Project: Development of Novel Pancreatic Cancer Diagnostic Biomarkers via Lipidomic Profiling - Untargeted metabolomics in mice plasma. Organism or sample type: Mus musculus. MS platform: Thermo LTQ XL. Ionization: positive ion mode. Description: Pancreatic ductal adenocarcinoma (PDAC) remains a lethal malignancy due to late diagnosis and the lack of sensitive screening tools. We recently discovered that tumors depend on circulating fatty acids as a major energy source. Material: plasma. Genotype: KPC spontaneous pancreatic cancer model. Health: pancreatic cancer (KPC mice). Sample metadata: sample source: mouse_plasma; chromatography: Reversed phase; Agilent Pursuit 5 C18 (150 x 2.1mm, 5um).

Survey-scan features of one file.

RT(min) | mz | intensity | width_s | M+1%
1.33 | 179.063 | 7.6e5 | 3 | -
1.34 | 273.066 | 2.3e6 | 2 | -
1.37 | 251.084 | 1.8e6 | 5 | -
1.37 | 273.166 | 8.9e5 | 3 | -
1.40 | 455.299 | 7.9e5 | 6 | -
1.44 | 275.081 | 1.1e6 | 5 | -
1.47 | 135.101 | 8.8e5 | 8 | -
1.48 | 229.140 | 4.0e6 | 7 | -
1.48 | 253.099 | 2.3e6 | 8 | -
1.48 | 207.158 | 6.0e6 | 7 | -
1.52 | 359.202 | 1.7e6 | 10 | -
1.52 | 391.228 | 1.4e6 | 4 | -
1.56 | 301.099 | 3.1e6 | 8 | -
1.56 | 289.097 | 2.3e6 | 8 | -
1.57 | 267.115 | 6.3e6 | 8 | -
1.57 | 323.081 | 1.0e6 | 3 | -
1.58 | 421.316 | 9.7e5 | 3 | -
1.60 | 168.047 | 1.1e7 | 8 | 9
1.64 | 405.244 | 2.4e6 | 6 | -
1.64 | 373.218 | 1.8e6 | 6 | -
1.69 | 381.165 | 1.3e6 | 9 | -
1.71 | 376.258 | 7.6e7 | 14 | 23
1.71 | 751.509 | 2.4e6 | 9 | 44
1.73 | 378.264 | 1.7e6 | 14 | -
1.74 | 103.111 | 9.2e6 | 159 | -
1.74 | 398.239 | 8.3e6 | 28 | 22
1.74 | 61.064 | 7.1e6 | 112 | -
1.74 | 79.075 | 2.0e6 | 111 | -
1.75 | 393.284 | 1.9e7 | 16 | 22
1.79 | 421.315 | 9.1e5 | 19 | -
1.82 | 419.259 | 2.9e6 | 8 | -
1.82 | 373.218 | 1.3e6 | 9 | -
1.87 | 104.114 | 6.7e5 | 26 | -
1.88 | 121.122 | 1.6e7 | 159 | 7
1.88 | 449.346 | 8.1e5 | 13 | -
1.91 | 330.168 | 8.5e5 | 10 | -
1.92 | 357.223 | 6.7e5 | 5 | -
2.02 | 433.275 | 2.7e6 | 8 | -
2.04 | 387.233 | 1.8e6 | 9 | -
2.04 | 145.016 | 1.2e6 | 67 | -
2.04 | 401.248 | 1.0e6 | 6 | -
2.16 | 392.253 | 1.5e6 | 11 | -
2.16 | 414.234 | 7.6e5 | 8 | -
2.22 | 260.236 | 2.7e6 | 7 | -
2.22 | 239.160 | 1.1e6 | 9 | -
2.22 | 135.101 | 1.1e6 | 94 | -
2.26 | 364.158 | 8.8e5 | 5 | -
2.27 | 358.199 | 9.6e6 | 9 | 23
2.29 | 363.155 | 3.7e6 | 9 | -
2.31 | 447.290 | 2.1e6 | 8 | -
2.31 | 401.249 | 1.1e6 | 8 | -
2.36 | 104.114 | 6.5e5 | 30 | -
2.40 | 205.074 | 1.1e6 | 62 | -
2.40 | 157.083 | 6.3e5 | 31 | -
2.46 | 325.197 | 5.0e5 | 3 | -
2.47 | 199.168 | 5.6e5 | 10 | -
2.47 | 280.161 | 4.2e5 | 4 | -
2.61 | 461.306 | 1.3e6 | 7 | -
2.61 | 415.264 | 7.1e5 | 5 | -
2.62 | 274.273 | 1.5e6 | 10 | -
2.62 | 277.178 | 7.7e5 | 6 | -
2.65 | 235.168 | 5.6e5 | 4 | -
2.73 | 239.199 | 5.4e5 | 3 | -
2.75 | 280.161 | 6.4e5 | 8 | -
2.80 | 288.288 | 1.0e7 | 13 | 17
2.88 | 259.189 | 1.1e7 | 9 | -
2.88 | 281.171 | 7.4e6 | 9 | 15
2.88 | 260.236 | 3.1e6 | 4 | -
2.88 | 185.116 | 8.5e5 | 6 | -
2.94 | 279.158 | 7.7e6 | 11 | 17
2.94 | 205.084 | 2.1e6 | 10 | -
2.94 | 301.140 | 9.0e6 | 11 | 16
2.94 | 149.023 | 5.1e6 | 11 | -
2.97 | 145.016 | 7.4e5 | 4 | -
3.06 | 393.309 | 3.9e7 | 7 | 25
3.06 | 415.291 | 4.4e6 | 9 | 24
3.06 | 200.200 | 8.6e5 | 3 | -
3.09 | 289.292 | 8.4e5 | 7 | -
3.10 | 290.283 | 7.3e6 | 11 | 22
3.15 | 352.306 | 5.0e6 | 6 | 18
3.15 | 344.278 | 1.6e6 | 5 | -
3.18 | 349.234 | 1.9e6 | 5 | -
3.26 | 325.176 | 2.4e6 | 8 | -
3.27 | 111.116 | 1.8e7 | 7 | 9
3.27 | 69.069 | 2.6e6 | 6 | -
3.28 | 309.202 | 4.8e7 | 9 | 17
3.28 | 199.168 | 4.2e7 | 7 | 13
3.28 | 304.247 | 2.0e7 | 8 | 17
3.29 | 287.221 | 2.5e7 | 7 | 15
3.42 | 205.085 | 8.7e5 | 13 | -
3.42 | 280.161 | 7.6e5 | 11 | -
3.42 | 179.063 | 7.8e5 | 6 | -
3.42 | 302.143 | 7.2e5 | 11 | -
3.48 | 468.306 | 9.7e5 | 4 | -
3.52 | 590.486 | 1.0e6 | 5 | -
3.56 | 518.322 | 1.2e6 | 6 | -
3.57 | 79.075 | 1.7e6 | 44 | -
3.57 | 351.321 | 1.3e6 | 5 | -
3.57 | 122.125 | 1.1e6 | 30 | -
3.57 | 135.101 | 9.0e5 | 30 | -
3.60 | 494.321 | 2.0e6 | 6 | -
3.62 | 569.340 | 7.6e5 | 2 | -
3.66 | 522.343 | 7.3e5 | 2 | -
3.69 | 228.231 | 2.2e6 | 5 | -
3.70 | 316.320 | 3.1e6 | 14 | 19
3.72 | 568.337 | 3.4e6 | 5 | 32
3.73 | 566.319 | 7.4e5 | 3 | -
3.74 | 544.337 | 6.8e6 | 5 | 32
3.78 | 520.337 | 2.7e7 | 7 | 28
3.78 | 200.200 | 2.4e6 | 6 | -
3.78 | 542.319 | 2.4e6 | 10 | -
3.81 | 288.267 | 6.3e5 | 2 | -
3.85 | 546.353 | 7.5e5 | 2 | -
3.87 | 518.319 | 1.1e6 | 3 | -
3.89 | 214.252 | 1.6e6 | 10 | -
3.89 | 255.242 | 1.6e7 | 4 | 16
3.89 | 212.236 | 1.0e6 | 2 | -
3.90 | 309.250 | 1.7e6 | 3 | -
3.90 | 281.171 | 8.6e5 | 6 | -
3.91 | 301.139 | 1.5e6 | 8 | -
3.93 | 522.352 | 2.6e6 | 3 | -
3.93 | 546.353 | 1.6e6 | 2 | -
3.97 | 122.125 | 7.7e5 | 2 | -
3.97 | 498.343 | 2.0e6 | 5 | -
3.98 | 991.669 | 8.7e5 | 2 | -
4.00 | 496.337 | 4.9e7 | 7 | 25
4.03 | 337.272 | 1.0e7 | 4 | 23
4.03 | 355.282 | 9.9e6 | 8 | 20
4.03 | 377.264 | 9.8e6 | 8 | 24
4.03 | 518.319 | 4.6e6 | 8 | -
4.03 | 263.235 | 1.7e6 | 3 | -
4.04 | 280.262 | 2.6e6 | 6 | -
4.06 | 242.246 | 1.9e6 | 2 | -
4.08 | 522.352 | 1.4e7 | 5 | 28
4.08 | 544.335 | 2.0e6 | 4 | -
4.11 | 230.247 | 9.7e6 | 18 | -
4.11 | 372.309 | 4.3e6 | 5 | -
4.11 | 316.319 | 2.8e6 | 12 | -
4.11 | 318.314 | 2.6e6 | 9 | -
4.11 | 378.268 | 2.2e6 | 2 | -
4.15 | 269.257 | 5.8e6 | 5 | -
4.18 | 256.262 | 2.5e7 | 4 | 18
4.20 | 283.262 | 2.1e6 | 7 | -
4.21 | 325.309 | 5.4e6 | 14 | -
4.21 | 313.272 | 2.1e6 | 3 | -
4.21 | 231.250 | 1.4e6 | 4 | -
4.24 | 510.353 | 2.0e6 | 3 | -
4.26 | 149.023 | 1.5e6 | 7 | -
4.27 | 282.278 | 3.7e7 | 6 | 19
4.27 | 304.260 | 6.9e6 | 5 | -
4.27 | 365.301 | 3.5e6 | 13 | -
4.27 | 301.140 | 2.2e6 | 17 | -
4.27 | 228.231 | 3.1e7 | 5 | 15
4.27 | 270.278 | 2.4e6 | 4 | -
4.30 | 379.280 | 1.1e7 | 4 | 22
4.31 | 339.288 | 7.9e6 | 4 | -
4.31 | 357.298 | 5.4e6 | 4 | -
4.31 | 303.288 | 2.0e6 | 2 | -
4.31 | 353.265 | 2.6e6 | 2 | -
4.38 | 283.273 | 8.5e7 | 4 | 18
4.38 | 337.281 | 2.7e7 | 3 | 19
4.38 | 240.267 | 4.7e6 | 4 | -
4.38 | 651.572 | 2.7e6 | 2 | -
4.41 | 546.351 | 7.0e6 | 5 | 25
4.43 | 524.369 | 2.4e7 | 6 | 29
4.43 | 356.293 | 1.2e6 | 3 | -
4.46 | 79.075 | 1.0e6 | 5 | -
4.48 | 298.309 | 5.7e6 | 4 | 19
4.53 | 242.247 | 5.8e6 | 5 | -
4.54 | 228.195 | 4.4e6 | 5 | -
4.54 | 270.278 | 1.4e7 | 4 | 18
4.58 | 104.106 | 1.3e6 | 4 | -
4.59 | 297.289 | 8.0e6 | 5 | -
4.59 | 301.140 | 1.6e6 | 11 | -
4.62 | 371.100 | 5.7e6 | 6 | -
4.63 | 351.297 | 3.8e6 | 3 | -
4.63 | 546.350 | 2.7e6 | 3 | -
4.64 | 306.276 | 6.0e6 | 3 | -
4.65 | 413.264 | 2.2e7 | 6 | 27
4.65 | 284.293 | 1.5e7 | 4 | 17
4.66 | 391.283 | 2.6e7 | 11 | 25
4.66 | 149.023 | 4.4e6 | 17 | -
4.66 | 279.158 | 3.7e6 | 19 | -
4.69 | 473.315 | 8.8e6 | 4 | 31
4.69 | 332.292 | 3.9e6 | 7 | -
4.70 | 371.314 | 1.2e7 | 7 | 23
4.70 | 310.309 | 1.1e7 | 4 | -
4.71 | 393.296 | 5.9e6 | 9 | -
4.72 | 358.309 | 2.6e6 | 3 | -
4.74 | 312.325 | 5.3e6 | 4 | -
4.76 | 298.309 | 2.6e6 | 4 | -
4.77 | 104.106 | 1.6e6 | 6 | -
4.77 | 256.262 | 7.5e7 | 5 | 18
4.78 | 301.140 | 1.3e6 | 2 | -
4.84 | 621.602 | 3.4e6 | 4 | -
4.84 | 377.297 | 1.8e6 | 3 | -
4.84 | 311.304 | 9.6e7 | 5 | 21
4.84 | 365.312 | 1.3e7 | 5 | 23
4.84 | 268.299 | 5.1e6 | 5 | -
4.84 | 381.286 | 2.8e6 | 5 | -
